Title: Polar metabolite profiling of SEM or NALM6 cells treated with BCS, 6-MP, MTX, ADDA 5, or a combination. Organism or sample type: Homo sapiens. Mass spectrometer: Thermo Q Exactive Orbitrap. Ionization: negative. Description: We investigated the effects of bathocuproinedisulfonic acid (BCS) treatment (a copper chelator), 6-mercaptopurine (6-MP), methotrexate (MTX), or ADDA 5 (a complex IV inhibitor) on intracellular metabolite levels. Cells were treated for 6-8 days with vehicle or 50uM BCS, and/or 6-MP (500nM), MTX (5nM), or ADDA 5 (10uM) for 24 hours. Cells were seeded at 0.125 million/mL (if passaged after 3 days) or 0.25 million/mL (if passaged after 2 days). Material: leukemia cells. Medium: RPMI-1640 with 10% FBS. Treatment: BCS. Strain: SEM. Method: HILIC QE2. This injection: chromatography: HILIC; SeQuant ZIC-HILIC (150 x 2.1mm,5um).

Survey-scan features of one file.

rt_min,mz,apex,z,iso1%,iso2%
9.29,309.081,4.4e5,-,-,-
9.29,609.936,3.5e5,-,-,-
9.31,406.009,2.0e6,1,27,1
9.31,143.000,1.6e6,-,-,-
9.31,375.003,1.4e6,-,-,-
9.31,131.036,1.2e6,-,-,-
9.31,73.029,1.0e6,-,-,-
9.31,262.057,4.3e5,-,-,-
9.31,266.088,4.1e5,-,-,-
9.34,198.991,1.5e6,-,-,-
9.34,88.012,1.1e6,-,-,-
9.34,176.091,1.1e6,-,-,-
9.34,374.053,7.3e5,-,-,-
9.34,389.013,5.6e5,-,-,-
9.34,365.036,4.5e5,-,-,-
9.34,364.991,4.4e5,-,-,-
9.34,449.076,3.7e5,-,-,-
9.36,360.047,2.6e6,-,-,-
9.36,229.977,1.4e6,-,-,-
9.36,253.003,1.3e6,-,-,-
9.36,393.014,6.7e5,-,-,-
9.36,376.007,4.5e5,1,5,-
9.36,359.061,3.6e5,-,-,-
9.39,182.010,1.9e6,-,-,-
9.39,176.021,1.8e6,-,-,-
9.39,272.089,1.1e6,-,-,-
9.39,382.966,5.3e5,-,-,-
9.39,535.027,4.7e5,-,-,-
9.39,472.056,4.5e5,-,-,-
9.39,682.132,4.1e5,-,-,-
9.39,476.051,4.0e5,-,-,-
9.39,273.073,3.8e5,-,-,-
9.41,459.088,1.7e5,1,20,-
9.41,115.001,8.5e5,-,-,-
9.41,361.048,6.0e5,-,-,-
9.41,349.042,4.9e5,-,-,-
9.41,235.046,4.1e5,-,-,-
9.41,437.107,3.2e5,-,-,-
9.44,131.048,1.3e6,-,-,-
9.44,174.780,5.2e5,-,-,-
9.44,139.005,4.3e5,-,-,-
9.44,245.040,4.0e5,-,-,-
9.44,277.945,3.6e5,-,-,-
9.44,351.036,3.5e5,-,-,-
9.46,213.982,7.1e5,-,-,-
9.46,549.059,6.3e5,-,-,-
9.46,188.057,6.0e5,-,-,-
9.46,461.075,5.9e5,-,-,-
9.46,432.061,5.9e5,-,-,-
9.46,391.089,4.8e5,-,-,-
9.46,437.021,4.4e5,-,-,-
9.46,382.985,4.1e5,-,-,-
9.46,229.047,3.7e5,-,-,-
9.46,303.037,3.6e5,-,-,-
9.46,348.058,2.5e5,-,-,-
9.48,327.048,1.9e6,1,22,-
9.48,112.990,1.5e6,-,-,-
9.48,321.047,1.4e6,-,-,-
9.48,332.076,1.1e6,1,24,-
9.48,345.058,9.3e5,-,-,-
9.48,175.053,8.7e5,-,-,-
9.48,337.089,6.7e5,-,-,-
9.48,80.965,6.4e5,-,-,-
9.48,255.063,6.0e5,1,6,-
9.48,392.065,4.9e5,-,-,-
9.48,183.031,4.4e5,-,-,-
9.48,426.939,3.5e5,-,-,-
9.48,507.080,3.3e5,-,-,-
9.48,307.989,3.2e5,-,-,-
9.48,496.096,3.2e5,-,-,-
9.48,291.008,3.1e5,-,-,-
9.48,230.067,2.5e5,-,-,-
9.48,551.071,2.4e5,-,-,-
9.48,490.084,2.3e5,-,-,-
9.50,468.100,3.3e5,1,9,-
9.51,135.058,7.2e5,-,-,-
9.51,290.991,6.6e5,-,-,-
9.51,254.992,5.5e5,-,-,-
9.51,291.072,5.0e5,-,-,-
9.51,231.052,3.7e5,-,-,-
9.51,259.046,3.4e5,-,-,-
9.51,367.069,3.1e5,-,-,-
9.51,229.958,1.9e5,-,-,-
9.53,219.052,6.9e5,-,-,-
9.53,155.000,5.3e5,-,-,-
9.53,130.016,5.1e5,-,-,-
9.53,379.089,3.4e5,-,-,-
9.53,274.057,3.4e5,-,-,-
9.53,278.053,3.0e5,-,-,-
9.53,367.035,2.8e5,-,-,-
9.53,345.048,2.8e5,-,-,-
9.53,534.959,1.7e5,-,-,-
9.53,390.999,1.7e5,-,-,-
9.55,295.068,2.2e5,-,-,-
9.56,292.068,1.2e6,-,-,-
9.56,392.052,4.7e5,-,-,-
9.56,489.070,3.5e5,-,-,-
9.56,505.065,2.7e5,-,-,-
9.56,376.089,2.1e5,-,-,-
9.56,222.044,2.0e5,-,-,-
9.56,273.092,1.9e5,-,-,-
9.58,393.049,2.1e6,1,15,-
9.58,535.127,2.1e5,-,-,-
9.58,381.982,2.0e6,-,-,-
9.58,247.046,1.7e6,1,8,-
9.58,175.040,5.7e5,-,-,-
9.58,175.049,5.2e5,-,-,-
9.58,319.079,4.4e5,1,17,-
9.58,389.034,4.0e5,-,-,-
9.58,168.014,3.8e5,-,-,-
9.58,570.999,3.7e5,-,-,-
9.58,327.034,3.7e5,-,-,-
9.58,389.085,3.5e5,-,-,-
9.58,390.049,2.9e5,1,35,-
9.58,322.051,2.5e5,-,-,-
9.58,276.988,2.2e5,-,-,-
9.58,229.987,2.2e5,-,-,-
9.58,407.084,2.1e5,-,-,-
9.58,229.036,2.1e5,-,-,-
9.58,477.070,2.1e5,-,-,-
9.58,383.977,1.9e5,-,-,-
9.58,259.057,1.7e5,-,-,-
9.61,534.123,1.0e6,-,-,-
9.61,573.032,8.7e5,1,23,4
9.61,201.022,6.7e5,-,-,-
9.61,317.033,4.3e5,1,6,40
9.61,287.041,3.6e5,1,8,-
9.61,293.052,3.6e5,-,-,-
9.61,262.057,3.3e5,-,-,-
9.61,338.073,2.8e5,-,-,-
9.61,256.237,2.2e5,-,-,-
9.61,409.008,1.8e5,-,-,-
9.61,360.094,1.8e5,-,-,-
9.61,251.041,1.7e5,-,-,-
9.61,163.075,1.7e5,-,-,-
9.61,344.048,1.6e5,-,-,-
9.63,111.010,2.6e6,-,-,-
9.63,550.118,9.0e5,1,17,-
9.63,344.060,5.2e5,-,-,-
9.63,249.062,4.3e5,1,28,-
9.63,408.060,3.4e5,-,-,-
9.63,358.091,3.2e5,-,-,-
9.63,136.042,2.8e5,-,-,-
9.63,568.130,2.4e5,-,-,-
9.66,152.061,1.5e6,-,-,-
9.66,409.099,1.4e6,1,20,6
9.66,168.029,1.0e6,-,-,-
9.66,175.088,9.5e5,-,-,-
9.66,74.025,9.0e5,-,-,-
9.66,147.045,5.9e5,-,-,-
9.66,315.081,4.8e5,-,-,-
9.66,208.047,3.1e5,-,-,-
9.66,206.031,3.1e5,-,-,-
9.66,275.013,2.9e5,-,-,-
9.66,118.016,2.7e5,-,-,-
9.66,165.021,2.5e5,-,-,-
9.66,909.221,2.3e5,-,-,-
9.66,115.078,2.2e5,-,-,-
9.66,322.078,2.0e5,-,-,-
9.68,396.999,1.8e6,1,13,1
9.68,169.993,1.6e6,-,-,-
9.68,78.959,1.2e6,-,-,-
9.68,214.049,1.2e6,-,-,-
9.68,104.036,8.9e5,-,-,-
9.68,262.018,5.6e5,-,-,-
9.68,589.027,5.4e5,1,20,-
9.68,154.016,4.4e5,-,-,-
9.68,405.068,4.1e5,1,24,-
9.68,374.086,3.6e5,-,-,-
9.68,337.042,3.3e5,-,-,-
9.68,276.073,3.3e5,-,-,-
9.68,125.026,3.2e5,-,-,-
9.68,353.009,3.1e5,1,27,-
9.68,401.058,2.6e5,-,-,-
9.68,293.176,2.0e5,-,-,-
9.68,108.043,1.9e5,-,-,-
9.68,505.144,1.8e5,1,12,-
9.68,122.026,1.7e5,-,-,-
9.68,122.993,1.7e5,-,-,-
9.70,323.062,2.2e6,-,-,-
9.70,329.112,6.9e5,1,13,-
9.70,580.066,3.8e5,-,-,-
9.70,88.004,3.1e5,-,-,-
9.70,160.026,3.1e5,-,-,-
9.70,218.036,2.1e5,-,-,-
9.70,102.028,1.9e5,-,-,-
9.70,242.080,1.8e5,-,-,-
9.70,258.062,1.7e5,-,-,-
9.70,321.083,1.7e5,-,-,-
9.73,294.083,7.6e5,-,-,-
9.73,122.987,6.1e5,-,-,-
9.73,152.013,3.8e5,-,-,-
9.73,95.962,3.4e5,-,-,-
9.73,218.068,2.3e5,-,-,-
9.73,171.140,2.1e5,-,-,-
9.73,756.102,1.9e5,-,-,-
9.73,216.052,1.9e5,-,-,-
9.73,717.192,1.9e5,-,-,-
9.75,244.059,2.6e6,1,7,-
9.75,168.044,1.4e6,-,-,-
9.75,134.049,5.0e5,-,-,-
9.75,185.970,2.9e5,-,-,-
9.75,156.014,2.3e5,-,-,-
9.75,123.010,2.2e5,-,-,-
9.75,81.046,2.1e5,-,-,-
9.75,201.053,2.0e5,-,-,-
9.75,95.980,2.0e5,-,-,-
9.75,248.042,1.6e5,-,-,-
9.78,132.032,2.0e6,-,-,-
9.78,324.066,3.2e5,1,23,-
9.78,199.171,2.1e5,-,-,-
9.78,200.999,1.9e5,-,-,-
9.80,261.073,2.5e6,1,13,-
9.80,130.052,3.9e5,-,-,-
9.80,98.025,3.3e5,-,-,-
9.80,116.984,2.5e5,-,-,-
9.80,248.969,1.7e5,-,-,-
9.82,339.960,1.4e6,1,14,-
9.83,175.018,1.1e6,-,-,-
9.83,126.021,4.1e5,-,-,-
9.83,300.049,2.3e5,-,-,-
9.83,88.040,2.1e5,-,-,-
9.85,320.063,1.7e6,-,-,-
9.85,137.042,1.4e6,-,-,-
9.85,71.014,7.7e5,-,-,-
9.85,118.053,6.1e5,-,-,-
9.85,251.024,5.7e5,-,-,-
9.85,123.058,2.7e5,-,-,-
9.85,862.158,2.4e5,-,-,-
9.85,162.042,2.3e5,-,-,-
9.85,197.978,2.1e5,-,-,-
9.85,319.048,1.9e5,-,-,-
9.85,503.025,1.8e5,3,65,-
9.85,352.089,1.7e5,-,-,-
9.87,686.125,9.6e5,1,25,-
9.87,335.063,8.1e5,-,-,-
9.87,508.053,4.2e5,1,25,-
9.87,327.047,3.8e5,-,-,-
9.87,525.037,3.8e5,1,26,-
9.87,363.057,1.8e5,-,-,-
9.87,124.000,1.8e6,-,-,-
9.87,226.084,3.3e5,-,-,-
9.87,197.979,2.8e5,-,-,-
9.87,175.039,2.0e5,-,-,-
9.87,181.063,2.0e5,-,-,-
9.90,114.021,5.5e5,-,-,-
9.90,144.032,2.7e5,-,-,-
9.90,160.009,2.3e5,-,-,-
9.90,185.113,2.1e5,-,-,-
9.90,153.032,1.9e5,-,-,-
9.92,436.082,1.7e6,1,24,-
9.92,306.057,1.4e6,-,-,-
9.92,306.066,4.6e5,-,-,-
9.92,558.066,3.7e5,-,-,-
9.92,347.039,2.5e6,-,-,-
9.92,135.031,2.2e6,1,7,-
9.92,78.959,1.3e6,-,-,-
9.92,174.965,5.0e5,-,-,-
9.92,321.066,2.4e5,-,-,-
9.94,260.071,1.8e5,-,-,-
9.95,507.062,9.7e5,-,-,-
9.95,247.094,3.7e5,-,-,-
9.95,503.017,3.5e5,-,-,-
9.95,179.047,3.1e5,-,-,-
9.95,352.998,2.3e5,-,-,-
9.95,678.076,1.9e5,-,-,-
9.95,198.987,1.8e5,-,-,-
9.95,335.043,1.7e5,-,-,-
9.97,569.013,1.6e5,1,16,-
9.97,675.073,1.7e6,1,22,15
9.97,291.084,1.1e6,1,12,-
9.97,259.057,5.8e5,1,5,-
9.97,197.058,4.9e5,-,-,-
9.97,199.026,4.2e5,-,-,-
9.97,286.050,3.5e5,-,-,-
9.97,151.053,3.3e5,-,-,-
9.97,153.992,3.3e5,-,-,-
9.97,108.005,3.3e5,-,-,-
9.97,143.109,3.3e5,-,-,-
9.97,124.042,3.1e5,-,-,-
9.97,348.043,3.1e5,-,-,-
9.97,155.036,2.2e5,-,-,-
9.97,152.997,2.1e5,-,-,-
9.97,354.073,1.9e5,-,-,-
9.97,858.140,1.9e5,-,-,-
9.97,284.268,1.9e5,-,-,-
9.99,343.021,1.8e6,1,9,3
10.00,193.063,3.2e5,-,-,-
10.00,154.052,2.7e5,-,-,-
10.00,142.052,2.5e5,-,-,-
10.00,446.034,2.3e5,-,-,-
10.00,154.998,2.2e5,-,-,-
10.00,414.070,2.1e5,-,-,-
10.00,196.062,2.1e5,-,-,-
10.00,341.045,1.9e5,-,-,-
10.00,152.037,1.8e5,-,-,-
10.00,137.026,1.7e5,-,-,-
10.00,979.134,1.7e5,-,-,-
10.00,191.012,1.6e5,-,-,-
10.00,192.989,1.6e5,-,-,-
10.02,89.024,2.3e6,-,-,-
10.02,319.031,5.6e5,-,-,-
10.02,213.003,3.1e5,-,-,-
10.02,458.041,2.6e5,-,-,-
10.02,151.995,2.4e5,-,-,-
10.04,385.016,2.0e5,-,-,-
10.04,275.041,1.6e6,1,13,-
10.04,274.057,8.8e5,1,15,-
10.04,189.053,4.3e5,-,-,-
10.04,263.041,3.4e5,-,-,-
10.04,365.038,2.2e5,-,-,-
10.04,447.090,1.9e5,-,-,-
10.04,546.100,1.9e5,-,-,-
10.04,212.057,1.8e5,-,-,-
10.04,529.085,1.6e5,-,-,-
10.06,413.067,7.9e5,-,-,-
10.07,289.020,2.8e5,-,-,-
10.07,364.070,2.1e5,1,30,-
10.07,160.042,2.0e5,-,-,-
10.09,248.078,3.0e5,-,-,-
10.09,130.024,2.0e6,-,-,-
10.09,381.045,1.6e6,-,-,-
10.09,427.027,5.5e5,-,-,-
10.09,323.029,2.9e5,-,-,-
10.09,365.084,2.9e5,1,23,24
10.09,382.080,2.7e5,-,-,-
10.09,337.042,2.4e5,-,-,-
10.09,232.047,2.3e5,-,-,-
10.09,393.068,1.9e5,-,-,-
10.12,138.987,6.8e5,-,-,-
10.12,229.987,3.6e5,-,-,-
10.12,307.989,3.5e5,-,-,-
10.12,267.072,3.4e5,-,-,-
10.12,397.965,3.3e5,-,-,-
10.12,566.980,2.7e5,-,-,-
10.12,351.058,2.3e5,-,-,-
10.12,147.078,1.8e5,-,-,-
10.14,346.056,4.1e5,-,-,-
10.14,428.028,2.1e5,-,-,-
10.14,147.024,4.8e5,-,-,-
10.14,249.062,3.8e5,-,-,-
10.14,318.095,2.5e5,-,-,-
10.14,100.988,1.8e5,-,-,-
10.16,313.045,3.2e5,-,-,-
10.17,339.058,7.3e5,-,-,-
10.19,112.014,6.5e5,-,-,-
10.19,128.001,4.6e5,-,-,-
10.19,608.080,4.5e5,1,12,-
10.19,146.984,3.7e5,-,-,-
10.19,129.026,3.6e5,-,-,-
10.19,190.950,3.2e5,-,-,-
10.19,128.981,3.0e5,-,-,-
10.19,129.059,2.4e5,-,-,-
10.21,566.115,3.2e5,-,-,-
10.22,135.031,2.7e6,1,5,-
10.22,138.987,2.5e6,-,-,-
10.22,152.990,2.1e6,-,-,-
10.22,506.059,1.2e6,-,-,-
10.22,505.049,1.1e6,-,-,-
10.22,364.991,1.0e6,1,24,-
10.22,260.993,9.3e5,-,-,-
10.22,276.988,9.2e5,-,-,-
10.22,365.054,7.2e5,-,-,-
10.22,566.980,7.1e5,-,-,-
10.22,217.017,6.8e5,-,-,-
10.22,586.993,6.5e5,-,-,-
10.22,78.959,6.4e5,-,-,-
10.22,218.031,6.4e5,-,-,-
10.22,457.056,5.8e5,-,-,-
10.22,261.073,5.7e5,-,-,-
10.22,129.015,5.5e5,-,-,-
10.22,106.997,5.4e5,-,-,-
10.22,122.993,5.1e5,-,-,-
10.22,110.993,4.7e5,-,-,-
10.22,174.042,4.6e5,-,-,-
10.22,550.118,4.6e5,-,-,-
10.22,481.040,4.5e5,2,32,-
10.22,338.073,4.2e5,-,-,-
10.22,382.064,3.6e5,-,-,-
10.22,568.132,3.5e5,-,-,-
10.22,363.069,3.4e5,-,-,-
10.22,245.972,3.3e5,-,-,-
10.22,426.071,3.1e5,-,-,-
10.22,426.939,3.0e5,-,-,-
10.22,381.543,2.9e5,2,74,-
10.22,380.051,2.8e5,-,-,-
10.22,186.954,2.8e5,-,-,-
10.22,263.018,2.6e5,-,-,-
10.22,272.089,2.5e5,-,-,-
10.22,397.044,2.0e5,-,-,-
10.22,295.885,1.9e5,-,-,-
10.23,302.534,1.2e6,-,-,-
10.24,191.028,4.4e5,-,-,-
10.26,281.028,5.9e5,-,-,-
10.26,303.036,4.5e5,-,-,-
10.26,613.143,4.4e5,-,-,-
10.26,217.036,4.1e5,-,-,-
10.26,168.992,3.4e5,-,-,-
10.29,425.004,1.3e6,-,-,-
10.29,411.048,1.0e6,1,21,-
